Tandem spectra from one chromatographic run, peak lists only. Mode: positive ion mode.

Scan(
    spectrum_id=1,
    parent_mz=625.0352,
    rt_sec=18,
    mz=np.array([477.990, 540.006, 558.016, 622.029, 623.032]),
    abundance=np.array([38, 103, 33, 1000, 174])
)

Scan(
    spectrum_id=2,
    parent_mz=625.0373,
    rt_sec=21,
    mz=np.array([477.990, 540.006, 558.017, 622.029, 623.032]),
    abundance=np.array([37, 101, 33, 1000, 177])
)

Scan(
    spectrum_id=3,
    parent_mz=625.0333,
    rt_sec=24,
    mz=np.array([477.989, 540.006, 558.016, 622.029, 623.032]),
    abundance=np.array([37, 103, 34, 1000, 178])
)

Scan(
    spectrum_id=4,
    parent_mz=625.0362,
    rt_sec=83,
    mz=np.array([477.989, 540.005, 558.017, 622.029, 623.032]),
    abundance=np.array([38, 106, 33, 1000, 176])
)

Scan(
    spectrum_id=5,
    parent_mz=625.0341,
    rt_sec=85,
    mz=np.array([477.989, 540.006, 558.016, 622.029, 623.032]),
    abundance=np.array([38, 100, 31, 1000, 171])
)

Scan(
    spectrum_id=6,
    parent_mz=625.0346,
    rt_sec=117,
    mz=np.array([477.989, 540.005, 558.017, 622.029, 623.032]),
    abundance=np.array([39, 103, 34, 1000, 172])
)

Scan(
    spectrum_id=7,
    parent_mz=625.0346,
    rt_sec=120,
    mz=np.array([477.989, 540.006, 558.017, 622.029, 623.032]),
    abundance=np.array([39, 107, 35, 1000, 174])
)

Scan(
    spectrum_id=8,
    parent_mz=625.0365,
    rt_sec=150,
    mz=np.array([477.989, 540.005, 558.016, 622.029, 623.032]),
    abundance=np.array([37, 100, 34, 1000, 175])
)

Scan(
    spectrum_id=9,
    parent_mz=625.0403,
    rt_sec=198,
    mz=np.array([477.990, 540.006, 558.016, 622.029, 623.032]),
    abundance=np.array([47, 110, 40, 1000, 178])
)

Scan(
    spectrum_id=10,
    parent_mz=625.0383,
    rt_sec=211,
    mz=np.array([477.990, 540.005, 558.016, 622.029, 623.032]),
    abundance=np.array([42, 110, 41, 1000, 173])
)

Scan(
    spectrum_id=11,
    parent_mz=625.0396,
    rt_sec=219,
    mz=np.array([477.989, 540.006, 558.016, 622.029, 623.032]),
    abundance=np.array([38, 105, 32, 1000, 170])
)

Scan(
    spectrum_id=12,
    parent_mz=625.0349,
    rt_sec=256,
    mz=np.array([477.989, 540.006, 558.017, 622.029, 623.032]),
    abundance=np.array([39, 106, 38, 1000, 173])
)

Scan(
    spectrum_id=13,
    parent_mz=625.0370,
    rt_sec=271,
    mz=np.array([477.989, 540.006, 558.017, 622.029, 623.032]),
    abundance=np.array([37, 100, 34, 1000, 170])
)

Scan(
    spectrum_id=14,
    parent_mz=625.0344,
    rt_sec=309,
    mz=np.array([477.989, 540.005, 558.017, 622.029, 623.032]),
    abundance=np.array([40, 105, 35, 1000, 175])
)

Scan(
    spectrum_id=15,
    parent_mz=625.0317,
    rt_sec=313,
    mz=np.array([477.989, 540.006, 558.017, 622.029, 623.032]),
    abundance=np.array([35, 102, 37, 1000, 165])
)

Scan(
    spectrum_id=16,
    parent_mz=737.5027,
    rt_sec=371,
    mz=np.array([184.074, 313.281, 599.507, 734.560, 737.504]),
    abundance=np.array([548, 47, 63, 50, 1000])
)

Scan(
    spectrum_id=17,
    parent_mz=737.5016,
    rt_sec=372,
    mz=np.array([184.075, 185.078, 734.578, 737.503]),
    abundance=np.array([467, 46, 43, 1000])
)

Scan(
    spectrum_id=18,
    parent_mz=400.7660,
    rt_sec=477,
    mz=np.array([86.097, 125.000, 184.074, 214.940, 256.001, 258.006, 264.271, 273.017, 294.153, 311.299, 337.193, 339.221, 357.236, 388.250]),
    abundance=np.array([150, 156, 1000, 55, 62, 62, 74, 73, 62, 90, 65, 164, 63, 71])
)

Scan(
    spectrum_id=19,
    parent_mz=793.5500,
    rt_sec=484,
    mz=np.array([86.098, 146.981, 184.074, 185.078, 542.493, 543.494, 605.552, 606.557, 651.534, 652.539, 666.484, 667.487, 668.491, 725.556, 726.561, 727.562, 731.495, 790.567]),
    abundance=np.array([41, 98, 1000, 81, 215, 73, 201, 97, 124, 54, 415, 176, 41, 462, 146, 47, 43, 56])
)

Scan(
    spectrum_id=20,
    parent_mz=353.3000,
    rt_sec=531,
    mz=np.array([86.099, 125.001, 184.075, 185.076, 264.273]),
    abundance=np.array([52, 215, 1000, 99, 101])
)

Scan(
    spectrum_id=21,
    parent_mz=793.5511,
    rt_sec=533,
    mz=np.array([146.982, 184.074, 185.076, 605.548, 606.554, 651.535, 652.537, 655.570, 668.496, 727.574, 728.583, 731.499]),
    abundance=np.array([45, 1000, 64, 63, 49, 229, 100, 43, 39, 68, 35, 32])
)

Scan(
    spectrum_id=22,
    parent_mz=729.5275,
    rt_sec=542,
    mz=np.array([86.098, 146.983, 184.074, 523.470, 524.477, 543.497, 544.507, 545.456, 545.511, 546.459, 585.523, 586.529, 668.500, 669.450, 669.497, 670.452, 727.572, 729.527]),
    abundance=np.array([95, 794, 1000, 278, 102, 70, 299, 310, 103, 103, 185, 71, 363, 382, 160, 144, 252, 159])
)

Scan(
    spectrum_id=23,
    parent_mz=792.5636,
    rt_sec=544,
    mz=np.array([146.983, 184.074, 185.077, 605.550, 621.488, 651.535, 652.538, 653.546, 655.569, 745.476, 790.570, 792.568]),
    abundance=np.array([82, 1000, 62, 51, 31, 395, 206, 44, 35, 33, 31, 44])
)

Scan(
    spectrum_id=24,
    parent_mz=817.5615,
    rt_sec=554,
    mz=np.array([146.983, 164.009, 184.074, 185.078, 621.484, 622.490, 647.503, 673.517, 674.522, 745.475, 746.486, 755.513, 771.496, 772.502, 804.553, 805.552, 814.540, 815.545]),
    abundance=np.array([284, 106, 1000, 109, 134, 67, 78, 120, 79, 158, 64, 57, 182, 68, 185, 121, 125, 70])
)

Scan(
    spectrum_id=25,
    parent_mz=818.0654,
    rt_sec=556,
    mz=np.array([86.097, 146.983, 164.009, 184.074, 185.077, 621.487, 647.499, 673.515, 674.519, 745.478, 746.486, 754.533, 771.493, 772.495, 804.552, 805.556, 814.540, 815.552]),
    abundance=np.array([81, 338, 132, 1000, 120, 164, 172, 151, 90, 128, 71, 132, 180, 98, 359, 148, 90, 91])
)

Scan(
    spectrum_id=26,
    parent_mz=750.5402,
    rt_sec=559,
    mz=np.array([86.097, 121.103, 146.982, 164.009, 164.993, 184.074, 359.258, 361.273, 387.293, 549.487, 550.487, 571.470, 572.474, 611.542, 695.463, 696.465, 705.485, 748.529]),
    abundance=np.array([79, 43, 1000, 38, 50, 334, 51, 118, 100, 474, 37, 624, 137, 112, 630, 145, 54, 63])
)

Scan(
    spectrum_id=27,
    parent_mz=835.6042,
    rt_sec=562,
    mz=np.array([86.097, 146.983, 184.074, 185.077, 627.535, 647.500, 648.507, 649.515, 650.520, 651.531, 772.496, 773.507, 774.511, 775.524, 831.571, 832.580, 833.587, 835.603]),
    abundance=np.array([64, 326, 1000, 43, 47, 32, 121, 238, 82, 78, 63, 178, 81, 65, 85, 271, 161, 90])
)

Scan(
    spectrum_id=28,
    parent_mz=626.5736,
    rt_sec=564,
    mz=np.array([255.233, 256.236, 269.247, 283.264, 284.270, 297.280, 298.282, 311.296, 475.996, 476.998, 478.993, 541.010, 542.008, 559.018, 623.031, 624.035, 625.030, 626.575]),
    abundance=np.array([157, 50, 251, 216, 67, 96, 38, 46, 41, 36, 56, 128, 42, 66, 1000, 363, 47, 198])
)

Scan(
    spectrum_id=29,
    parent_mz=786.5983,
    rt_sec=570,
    mz=np.array([146.982, 184.074, 185.077, 600.505, 724.495, 783.574, 784.578]),
    abundance=np.array([82, 1000, 110, 35, 36, 111, 48])
)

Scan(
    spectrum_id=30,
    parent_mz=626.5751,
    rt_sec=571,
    mz=np.array([255.233, 256.237, 269.247, 270.252, 283.266, 284.268, 297.277, 394.976, 456.984, 477.999, 478.992, 540.003, 541.012, 542.005, 623.033, 624.033, 625.036, 626.571]),
    abundance=np.array([197, 40, 283, 99, 365, 79, 147, 40, 35, 44, 55, 56, 138, 50, 1000, 356, 60, 287])
)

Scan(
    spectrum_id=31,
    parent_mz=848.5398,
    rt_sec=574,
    mz=np.array([86.097, 146.982, 184.073, 575.503, 597.486, 598.488, 599.499, 721.476, 722.482, 723.496, 724.489, 780.553, 781.558, 782.563, 783.566]),
    abundance=np.array([67, 417, 84, 106, 260, 79, 56, 350, 202, 103, 35, 1000, 486, 289, 98])
)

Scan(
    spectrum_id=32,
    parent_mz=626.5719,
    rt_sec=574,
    mz=np.array([255.234, 269.249, 270.252, 283.265, 284.266, 297.280, 311.292, 370.331, 477.984, 478.992, 540.005, 541.012, 542.015, 559.022, 623.033, 624.034, 625.037, 626.575]),
    abundance=np.array([273, 295, 40, 386, 123, 194, 35, 35, 35, 34, 35, 120, 46, 60, 1000, 417, 43, 231])
)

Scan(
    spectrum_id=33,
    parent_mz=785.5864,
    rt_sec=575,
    mz=np.array([146.982, 184.074, 185.077, 577.516, 599.497, 600.502, 723.490, 724.495, 782.565, 783.570]),
    abundance=np.array([187, 1000, 67, 52, 79, 31, 101, 39, 172, 92])
)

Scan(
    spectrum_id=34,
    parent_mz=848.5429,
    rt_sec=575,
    mz=np.array([86.097, 146.983, 164.993, 184.075, 575.502, 576.503, 577.518, 597.428, 597.488, 598.495, 599.497, 721.480, 722.479, 723.492, 780.551, 781.554, 782.565, 783.570]),
    abundance=np.array([42, 468, 38, 55, 100, 42, 45, 38, 206, 70, 43, 439, 159, 86, 1000, 434, 287, 58])
)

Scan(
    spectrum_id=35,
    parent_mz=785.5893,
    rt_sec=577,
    mz=np.array([146.982, 184.074, 185.077, 577.517, 599.498, 600.503, 723.490, 724.494, 782.565, 783.571]),
    abundance=np.array([191, 1000, 59, 49, 83, 30, 95, 41, 180, 85])
)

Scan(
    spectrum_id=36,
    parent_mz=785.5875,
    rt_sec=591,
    mz=np.array([146.982, 184.074, 185.078, 577.518, 599.501, 723.492, 729.482, 782.565, 783.569, 785.587]),
    abundance=np.array([152, 1000, 54, 31, 61, 65, 39, 105, 50, 32])
)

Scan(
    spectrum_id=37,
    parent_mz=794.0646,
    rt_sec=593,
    mz=np.array([120.967, 146.983, 164.009, 184.074, 597.488, 623.501, 627.534, 649.515, 650.521, 651.524, 653.553, 721.474, 747.494, 748.498, 780.551, 781.553, 790.549, 791.542]),
    abundance=np.array([76, 527, 251, 1000, 141, 86, 80, 177, 163, 80, 175, 141, 210, 120, 289, 122, 138, 191])
)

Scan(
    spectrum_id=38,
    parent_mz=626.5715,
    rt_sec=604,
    mz=np.array([158.965, 216.927, 226.951, 255.234, 256.238, 269.248, 270.251, 283.264, 284.269, 297.280, 311.297, 541.009, 559.022, 622.031, 623.031, 624.034, 625.037, 626.572]),
    abundance=np.array([73, 114, 169, 484, 116, 829, 177, 1000, 193, 365, 59, 139, 65, 50, 901, 324, 67, 486])
)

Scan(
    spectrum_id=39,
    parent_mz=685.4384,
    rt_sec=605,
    mz=np.array([158.967, 226.952, 283.267, 685.437]),
    abundance=np.array([53, 104, 46, 1000])
)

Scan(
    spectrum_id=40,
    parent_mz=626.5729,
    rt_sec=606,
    mz=np.array([158.965, 216.922, 226.955, 255.233, 256.233, 269.248, 270.251, 283.264, 284.268, 297.280, 298.283, 311.293, 478.990, 541.012, 623.032, 624.034, 625.036, 626.572]),
    abundance=np.array([97, 79, 121, 588, 155, 799, 185, 1000, 258, 381, 107, 76, 57, 115, 937, 373, 54, 586])
)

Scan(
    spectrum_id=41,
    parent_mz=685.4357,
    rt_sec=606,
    mz=np.array([158.969, 226.951, 685.436]),
    abundance=np.array([42, 56, 1000])
)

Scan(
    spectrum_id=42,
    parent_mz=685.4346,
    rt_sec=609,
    mz=np.array([90.978, 158.966, 216.919, 226.951, 683.420, 685.436]),
    abundance=np.array([31, 21, 21, 57, 23, 1000])
)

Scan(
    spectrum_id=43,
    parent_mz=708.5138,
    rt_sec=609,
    mz=np.array([158.964, 184.075, 226.950, 265.964, 439.201, 495.269, 496.268, 551.333, 552.328, 607.337, 607.390, 608.392, 609.401, 663.452, 664.459]),
    abundance=np.array([51, 272, 52, 74, 97, 668, 229, 876, 304, 107, 1000, 269, 148, 697, 426])
)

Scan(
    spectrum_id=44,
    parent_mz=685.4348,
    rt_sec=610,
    mz=np.array([158.965, 184.078, 216.926, 226.953, 283.269, 297.240, 682.592, 683.453, 685.437]),
    abundance=np.array([31, 23, 35, 53, 19, 20, 22, 20, 1000])
)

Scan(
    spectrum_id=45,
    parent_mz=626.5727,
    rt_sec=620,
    mz=np.array([90.978, 158.965, 216.923, 226.953, 255.232, 256.235, 269.249, 270.253, 283.264, 284.265, 297.278, 298.283, 311.294, 477.994, 541.006, 623.033, 624.033, 626.571]),
    abundance=np.array([105, 152, 186, 237, 654, 131, 1000, 221, 944, 200, 521, 66, 56, 59, 142, 903, 412, 520])
)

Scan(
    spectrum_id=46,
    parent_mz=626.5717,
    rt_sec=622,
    mz=np.array([129.987, 158.965, 216.921, 226.953, 255.232, 256.235, 269.247, 270.251, 283.264, 284.268, 297.280, 298.280, 311.292, 541.009, 622.030, 623.029, 624.034, 626.572]),
    abundance=np.array([67, 261, 186, 289, 716, 105, 780, 169, 1000, 198, 465, 97, 82, 85, 79, 1000, 438, 463])
)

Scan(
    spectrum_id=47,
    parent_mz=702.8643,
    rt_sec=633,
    mz=np.array([90.976, 129.986, 158.964, 226.952, 265.961, 362.926, 430.912]),
    abundance=np.array([53, 63, 221, 1000, 121, 128, 60])
)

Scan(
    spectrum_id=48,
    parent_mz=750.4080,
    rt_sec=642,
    mz=np.array([226.954, 361.274, 709.382, 710.387, 711.381, 712.385, 713.384]),
    abundance=np.array([59, 117, 1000, 481, 460, 155, 33])
)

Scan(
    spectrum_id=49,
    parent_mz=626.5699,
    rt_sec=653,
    mz=np.array([90.976, 158.966, 216.923, 218.919, 226.953, 241.219, 255.233, 256.236, 269.249, 270.252, 283.264, 284.269, 297.278, 298.283, 541.001, 623.032, 624.034, 626.575]),
    abundance=np.array([188, 363, 429, 118, 568, 93, 745, 136, 950, 136, 1000, 166, 548, 147, 80, 816, 308, 512])
)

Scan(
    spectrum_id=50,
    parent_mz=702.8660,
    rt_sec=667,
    mz=np.array([90.978, 129.988, 158.965, 226.953, 265.962, 294.939, 362.928, 430.915]),
    abundance=np.array([70, 34, 280, 1000, 77, 99, 109, 57])
)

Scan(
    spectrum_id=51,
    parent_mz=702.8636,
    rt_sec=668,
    mz=np.array([90.977, 129.988, 158.965, 226.953, 265.962, 294.936, 362.926, 430.912]),
    abundance=np.array([75, 38, 213, 1000, 61, 67, 183, 47])
)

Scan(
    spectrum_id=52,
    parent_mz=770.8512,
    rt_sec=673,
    mz=np.array([90.977, 129.989, 158.964, 184.074, 226.952, 227.955, 228.954, 265.962, 294.938, 362.925, 430.913, 731.496]),
    abundance=np.array([73, 55, 158, 32, 1000, 35, 36, 119, 92, 163, 122, 52])
)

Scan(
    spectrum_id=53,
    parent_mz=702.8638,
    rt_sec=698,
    mz=np.array([158.965, 226.952, 227.956, 265.964, 294.936, 362.928, 430.913]),
    abundance=np.array([227, 1000, 47, 48, 43, 107, 54])
)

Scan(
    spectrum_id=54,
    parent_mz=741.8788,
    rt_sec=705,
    mz=np.array([90.976, 129.987, 158.964, 197.976, 200.955, 226.953, 227.957, 265.963, 266.968, 333.948, 362.928, 401.936, 430.919, 469.920]),
    abundance=np.array([95, 215, 132, 64, 81, 601, 55, 1000, 62, 55, 159, 152, 53, 115])
)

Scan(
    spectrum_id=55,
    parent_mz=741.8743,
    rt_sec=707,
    mz=np.array([129.988, 158.965, 197.976, 200.952, 226.953, 265.962, 266.966, 294.943, 362.927, 401.938, 404.921, 430.916, 469.924]),
    abundance=np.array([176, 257, 111, 68, 931, 1000, 63, 44, 93, 102, 50, 68, 82])
)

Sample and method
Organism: Mus musculus
MS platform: impact
Preparation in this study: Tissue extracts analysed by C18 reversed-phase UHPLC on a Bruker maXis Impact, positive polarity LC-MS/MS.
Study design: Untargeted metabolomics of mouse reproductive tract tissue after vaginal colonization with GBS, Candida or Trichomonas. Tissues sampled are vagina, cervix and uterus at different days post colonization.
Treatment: Trichomonas colonization
Method: C18 RP-UHPLC positive maXis Impact
Material: uterus
Accession: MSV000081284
